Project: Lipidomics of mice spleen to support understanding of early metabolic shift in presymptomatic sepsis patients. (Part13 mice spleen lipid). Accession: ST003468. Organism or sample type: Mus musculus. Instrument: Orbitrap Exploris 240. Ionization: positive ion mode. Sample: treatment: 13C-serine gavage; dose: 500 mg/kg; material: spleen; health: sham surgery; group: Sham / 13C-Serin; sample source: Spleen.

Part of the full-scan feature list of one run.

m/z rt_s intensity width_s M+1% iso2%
744.260 378 2.2e6 7 63 53
702.214 378 2.0e7 6 64 50
685.187 378 5.1e6 6 66 56
595.137 378 4.1e6 7 61 40
723.143 378 3.0e6 7 64 61
730.245 380 5.6e6 7 69 49
782.569 380 2.0e7 7 50 15
726.530 380 2.5e6 5 48 16
754.562 381 1.4e7 6 55 -
698.499 381 1.2e7 6 48 13
836.199 381 3.4e6 7 73 65
626.216 390 2.3e6 10 61 -
730.245 393 2.0e7 8 65 49
744.260 393 7.6e6 8 69 49
723.143 393 7.4e6 6 65 62
758.276 393 2.1e6 6 63 47
702.214 393 9.0e7 7 66 50
685.187 393 4.5e6 7 71 56
202.078 393 2.4e6 8 - -
595.137 394 1.6e7 7 56 39
707.169 394 8.3e6 7 63 47
667.177 394 8.0e6 7 69 45
759.588 396 7.6e6 6 50 12
832.585 396 3.6e6 11 61 19
764.520 396 3.4e6 11 44 20
570.547 396 3.3e6 5 43 7
742.561 396 2.3e6 6 39 -
816.590 397 2.2e6 8 54 20
756.554 397 6.9e6 7 46 11
744.554 399 6.8e6 7 46 12
790.537 399 2.7e6 6 54 -
369.352 399 3.7e6 10 30 5
766.574 401 4.2e6 6 50 11
703.575 403 1.7e8 6 46 14
725.557 404 5.2e6 5 46 16
806.569 409 4.2e7 9 53 21
706.538 413 1.7e7 8 42 11
738.647 420 6.6e6 8 45 11
832.585 422 6.3e6 9 54 17
836.544 422 8.8e6 8 55 20
792.590 425 3.9e6 9 51 16
773.293 429 2.7e6 7 - -
744.260 430 7.9e7 7 70 53
732.554 430 4.7e7 18 - -
772.292 432 3.9e6 7 - -
536.165 434 1.1e7 7 48 33
904.591 436 2.2e7 7 59 17
733.557 436 2.2e7 18 - -
887.564 436 5.4e6 7 50 17
627.535 436 3.3e6 7 39 13
734.560 438 5.9e6 18 22 -
782.569 439 4.5e8 7 49 14
764.522 439 2.1e7 7 47 18
858.599 439 2.9e6 7 44 13
202.078 439 5.6e6 8 12 -
804.551 440 2.1e7 8 50 15
820.525 440 5.2e6 7 55 21
748.527 444 2.2e6 8 50 16
908.293 451 4.2e6 6 82 75
894.277 451 3.2e6 7 84 73
852.230 451 1.6e7 7 84 69
760.201 451 1.6e7 7 69 54
705.591 451 4.5e6 8 46 14
880.262 452 9.2e6 6 82 72
790.538 452 8.5e6 8 54 15
836.198 453 2.2e6 6 69 57
808.585 453 8.4e7 9 51 15
830.567 453 3.5e6 8 52 -
812.544 454 1.4e7 8 50 21
700.573 454 2.5e6 7 55 27
758.569 456 4.0e8 8 48 13
796.525 456 4.4e6 8 45 18
790.576 456 2.4e6 8 55 -
780.551 457 1.6e7 8 46 -
202.078 457 4.3e6 10 13 -
776.232 458 2.2e7 8 71 62
669.155 458 2.6e6 8 - -
804.264 459 7.2e6 8 - -
806.263 459 4.0e6 8 - -
741.195 460 1.3e7 7 71 52
838.559 460 3.4e6 9 59 20
818.279 460 2.8e6 7 68 55
805.265 461 4.5e6 8 - -
700.234 470 2.8e7 7 66 49
788.544 471 3.8e6 9 50 20
784.585 472 6.1e7 9 50 15
834.601 472 1.2e7 8 53 17
740.522 473 1.9e7 8 46 15
806.567 473 2.7e6 7 50 -
720.554 476 6.9e6 10 45 -
792.591 481 6.0e6 10 61 -
924.270 483 4.9e8 8 88 80
952.301 483 2.4e7 9 90 83
980.333 483 1.7e7 9 84 -
983.332 483 7.6e6 9 - -
966.317 483 6.7e6 9 83 80
946.200 483 4.3e6 8 76 39
889.231 483 2.7e6 7 - -
359.028 483 2.5e6 7 26 -
890.235 483 2.5e6 6 - -
926.171 483 2.4e6 8 57 -
815.214 483 2.4e6 9 63 59
985.331 483 2.3e6 8 42 17
202.078 483 6.7e6 9 - -
355.070 483 2.5e6 7 30 -
925.173 483 2.4e6 8 - -
945.199 484 3.9e6 9 - -
743.174 484 2.8e6 7 74 64
982.332 485 1.3e7 9 - -
850.251 485 7.2e6 9 74 61
984.331 485 4.4e6 9 - -
891.232 485 2.2e6 8 - -
766.538 486 1.3e7 12 50 16
753.613 490 6.9e7 9 44 11
852.230 490 1.4e7 8 76 68
752.607 490 4.4e6 8 - -
894.278 490 3.5e6 8 81 72
857.185 490 2.6e6 8 83 72
880.262 490 1.1e7 8 77 64
908.293 490 7.6e6 10 79 65
873.159 490 2.3e6 8 79 71
818.606 491 8.8e6 10 51 -
810.601 492 8.8e6 10 51 14
716.523 493 6.6e6 9 43 13
746.570 493 3.1e6 12 45 -
784.585 494 2.3e7 12 50 14
766.575 494 9.0e6 9 43 13
748.528 497 2.5e7 9 48 13
776.232 497 2.9e6 9 69 50
742.538 508 2.9e6 11 47 15
718.575 511 2.7e6 25 44 11
774.543 512 4.2e6 13 50 15
768.590 520 2.2e7 11 50 13
794.606 531 3.9e7 12 51 14
724.528 538 4.0e7 10 45 12
746.509 539 2.2e6 10 43 -
810.601 540 1.7e7 11 52 15
820.621 540 2.8e6 22 52 -
731.606 542 1.1e7 11 50 15
744.590 544 1.3e7 13 47 13
834.600 545 1.9e7 10 51 21
750.543 548 2.2e7 11 50 13
734.569 549 5.8e8 9 45 12
772.525 549 7.0e6 10 47 19
202.078 549 4.9e6 10 13 -
1468.132 549 4.7e6 7 92 49
756.551 549 2.8e7 9 43 12
770.605 553 9.5e6 11 47 15
840.575 553 4.2e6 9 54 19
782.567 566 8.7e6 13 47 14
760.585 566 1.8e8 14 47 13
818.279 572 5.6e7 9 78 64
846.311 572 2.4e6 9 85 61
610.184 573 1.3e7 9 56 42
926.251 573 2.5e6 10 82 73
752.559 574 3.0e6 14 50 17
520.509 580 5.1e6 8 42 14
611.609 580 2.3e6 8 44 13
538.519 582 7.4e6 8 42 14
560.502 582 4.6e6 8 41 15
768.554 582 3.1e6 10 52 16
790.560 582 3.5e6 11 48 -
832.582 585 6.3e6 8 53 14
810.600 586 1.2e8 10 52 15
792.554 586 1.8e7 10 53 19
786.601 588 3.7e7 12 48 13
922.218 590 6.8e6 9 86 72
834.220 591 6.6e6 9 81 68
894.187 591 2.5e7 9 82 72
936.233 591 2.7e6 9 - -
937.234 591 2.6e6 8 84 50
836.616 592 8.6e6 11 54 16
984.237 609 5.0e6 9 95 86
786.601 610 5.1e7 11 49 14
718.538 612 2.8e6 15 45 -
1012.268 612 2.5e6 9 97 89
812.616 613 4.1e6 19 53 17
1044.203 619 4.3e6 11 98 94
774.253 625 1.8e7 8 76 58
876.267 626 2.3e6 8 79 -
862.251 627 7.7e6 9 76 76
834.220 628 5.4e7 9 80 65
1026.320 628 1.1e7 10 - -
1028.320 628 1.1e7 10 - -
817.193 628 4.3e6 9 81 67
855.149 628 3.0e6 8 67 -
1054.351 629 9.1e6 8 99 102
1030.318 629 3.8e6 9 - -
1040.332 629 4.1e6 9 90 79
768.554 630 5.3e7 10 48 16
718.574 630 2.6e6 10 - -
998.289 630 2.8e8 10 96 91
1027.321 630 1.2e7 8 - -
1029.319 630 7.0e6 8 - -
790.535 630 2.7e6 10 47 20
202.078 631 7.4e6 10 14 -
707.497 631 2.6e6 10 - -
708.512 632 4.6e7 11 50 12
685.436 632 1.3e7 11 47 12
701.410 632 1.1e7 12 44 19
1347.882 632 2.8e6 8 99 39
736.543 633 1.8e8 12 53 14
1370.958 633 3.2e6 8 100 49
751.561 633 3.1e6 10 39 -
1402.000 633 2.8e6 8 27 -
663.454 634 7.2e7 10 46 11
680.480 634 5.2e7 10 49 12
764.574 634 9.0e6 12 54 17
1342.927 634 6.8e6 7 103 52
722.528 634 2.5e7 11 51 13
1398.989 635 1.6e7 9 100 49
750.558 635 5.8e6 12 - -
706.496 635 3.3e6 10 - -
744.553 636 2.2e6 15 50 -
794.569 637 4.7e6 10 48 17
694.496 637 2.2e6 10 47 -
796.621 638 3.0e6 13 52 18
984.237 644 3.7e6 11 93 88
720.590 654 1.6e7 14 45 11
834.220 655 3.1e6 11 76 65
744.554 657 6.6e6 11 47 14
812.616 658 4.8e6 13 52 16
752.559 662 7.1e6 11 50 14
776.559 664 4.4e6 11 49 -
746.606 668 2.6e7 15 47 12
834.220 686 1.3e7 10 78 68
796.622 693 2.8e6 15 51 14
752.559 717 8.0e6 13 49 13
759.638 722 2.2e6 13 49 -
984.237 727 3.2e6 12 91 84
762.601 730 1.0e7 14 45 14
684.203 737 8.6e6 11 65 50
811.669 753 9.4e6 13 53 18
892.298 754 3.6e7 10 84 71
788.616 754 8.8e6 28 48 -
908.239 760 3.1e6 11 84 71
1040.299 767 2.6e6 12 95 89
796.585 770 4.0e6 13 50 16
1012.268 782 2.8e6 7 96 94
984.237 784 8.0e6 8 92 86
774.253 789 2.0e7 4 71 56
667.177 789 7.2e6 4 57 47
757.226 789 5.0e6 4 70 54
1100.338 791 1.7e7 4 110 105
1073.187 791 4.5e6 3 - -
359.029 791 2.4e6 4 - -
1072.308 792 6.2e8 4 102 100
1128.370 792 3.9e7 4 109 -
202.078 792 1.7e7 4 11 -
1114.350 792 9.7e6 4 112 106
1095.236 792 3.6e6 3 62 56
203.086 792 3.6e6 4 - -
1113.335 792 3.3e6 4 - -
1075.459 792 2.9e6 4 - -
1075.155 792 2.7e6 4 - -
299.062 792 2.5e6 4 - -
355.070 792 2.5e6 4 - -
1037.270 792 2.4e6 4 59 89
746.569 792 8.9e6 5 39 15
1093.235 792 3.0e6 4 93 -
1012.267 792 2.6e6 5 - -
1135.254 792 2.1e6 8 93 72
984.237 793 2.0e7 5 90 85
1041.301 793 1.5e7 4 99 57
1040.300 793 1.4e7 4 - -
968.211 793 3.3e6 3 87 60
967.211 793 3.1e6 4 - -
1026.285 793 3.0e6 4 70 56
848.272 793 3.7e7 3 83 68
1013.268 793 2.9e6 5 98 60
636.556 793 2.9e6 4 - -
774.253 797 2.8e6 4 70 66
536.613 799 7.7e6 4 41 8
908.239 802 3.2e6 3 92 75
1044.204 803 8.3e6 6 98 95
1100.267 803 5.6e6 5 97 100
748.622 804 5.5e6 5 41 11
1136.253 804 5.0e6 6 - -
1134.254 804 4.8e6 7 - -
1191.316 804 2.7e6 5 98 65
780.590 805 5.7e6 4 56 15
1072.234 805 2.6e6 5 85 87
1190.316 805 2.2e6 6 - -
744.206 805 4.7e6 3 70 54
924.270 806 3.3e6 4 86 76
1012.268 809 8.5e6 3 95 87
984.237 810 3.0e7 4 96 90
1040.299 810 9.5e6 4 99 91
1026.284 810 4.1e6 4 96 88
786.308 810 4.0e6 3 72 56
989.189 810 2.4e6 4 100 106
1006.167 810 2.3e6 3 94 63
1005.166 810 2.3e6 4 - -
548.504 812 3.7e6 5 38 8
952.301 812 3.0e6 4 87 81
924.270 812 2.3e7 4 86 77
966.317 814 1.2e8 3 92 82
1022.379 814 4.9e6 3 90 83
994.348 814 3.1e6 3 81 76
989.245 814 2.2e6 4 - -
982.257 815 8.5e6 4 91 -
780.591 816 3.4e6 4 52 -
1147.196 816 2.6e6 3 - -
1111.288 816 2.2e6 3 99 85
1146.326 817 5.6e8 3 112 110
813.684 817 1.2e8 4 54 17
1203.390 817 5.3e7 3 94 70
1202.389 817 4.4e7 4 - -
1175.357 817 1.9e7 4 98 67
835.666 817 1.7e7 4 63 18
1174.356 817 1.6e7 4 - -
202.078 817 1.2e7 4 11 -
1188.367 817 9.2e6 4 109 105
1147.159 817 4.1e6 3 104 -
1168.257 817 3.7e6 4 94 70
1148.157 817 3.6e6 3 104 -
1147.461 817 3.5e6 3 - -
1149.493 817 2.8e6 3 - -
1149.156 817 2.8e6 3 - -
851.639 817 2.7e6 3 55 -
359.029 817 2.2e6 5 - -
809.650 818 3.9e6 3 50 -
816.647 818 3.9e6 5 58 -
1187.352 818 3.1e6 4 - -
1167.256 818 2.7e6 5 - -
787.669 818 2.8e7 4 56 14
790.632 818 2.4e6 3 46 -
924.270 819 1.1e7 4 89 81
758.222 819 2.2e7 3 69 56
591.496 819 1.9e7 3 37 8
1160.003 819 9.4e6 3 69 30
1134.253 819 6.4e6 5 106 -
586.541 819 5.7e6 3 42 -
551.503 819 4.8e6 3 36 9
607.470 819 4.8e6 4 42 15
1190.310 819 4.4e6 4 116 -
814.284 819 3.1e6 4 74 54
663.454 820 3.5e6 61 47 -
680.480 820 2.2e6 61 54 -
684.239 821 3.9e6 4 59 44
742.281 821 3.3e6 3 73 52
617.512 823 2.9e6 4 40 10
662.572 824 7.1e6 3 47 12
667.528 824 5.8e6 3 45 12
683.501 824 2.8e6 4 43 16
922.291 825 2.9e7 3 89 -
1352.206 825 3.1e6 4 129 -
1296.144 825 2.4e6 3 121 -
693.565 825 2.2e6 5 47 13
925.272 826 2.1e7 3 87 52
980.333 826 3.3e6 4 94 83
952.302 826 3.1e6 4 - -
953.302 826 3.0e6 5 86 46
966.317 826 2.5e6 5 94 82
810.682 831 1.1e7 3 60 25
1176.210 831 1.1e7 5 118 -
1236.177 831 1.1e7 4 110 -
832.664 831 9.2e6 3 60 23
1292.239 831 7.2e6 4 118 -
1232.273 831 5.9e6 5 114 -
1074.288 831 5.2e6 3 101 97
815.700 831 2.9e6 5 61 22
1086.160 831 2.9e6 3 107 105
1264.207 831 2.7e6 3 98 -
784.666 832 3.9e6 4 63 23
806.648 832 3.0e6 4 49 17
1026.193 833 2.3e7 3 98 94
1082.255 833 2.1e6 4 103 104
646.613 834 1.5e7 3 50 17
668.595 834 9.5e6 3 51 17
719.702 834 4.7e6 3 56 17
628.603 834 3.7e6 3 50 21
698.255 834 2.2e6 4 63 52
1074.287 835 6.6e6 4 104 106
1220.345 836 3.9e8 3 118 -
1276.408 836 3.7e7 3 123 -
202.078 836 1.0e7 4 12 -
1263.385 836 9.2e6 3 89 60
1248.374 836 8.6e6 3 110 -
1262.384 836 7.2e6 3 - -
1130.348 836 5.5e6 3 90 85
1221.531 836 3.0e6 3 81 65
1221.160 836 2.7e6 5 - -
1261.372 836 2.7e6 3 - -
1241.272 836 2.6e6 3 123 -
1187.309 836 2.2e6 3 45 -
1190.315 837 5.4e6 5 88 108
1134.253 837 3.7e6 5 97 104
1117.244 837 3.3e6 4 80 66
1174.304 837 2.7e6 3 56 56
1116.243 837 2.3e6 4 - -
801.684 837 4.3e6 5 54 15
736.543 838 1.8e7 64 51 13
1040.336 838 1.0e8 3 94 89
1097.399 838 5.3e6 4 98 59
1236.176 838 4.6e6 3 120 -
1292.239 838 4.4e6 3 111 -
1096.399 838 4.4e6 3 - -
1295.237 838 4.3e6 3 60 -
818.225 839 3.2e6 3 81 75
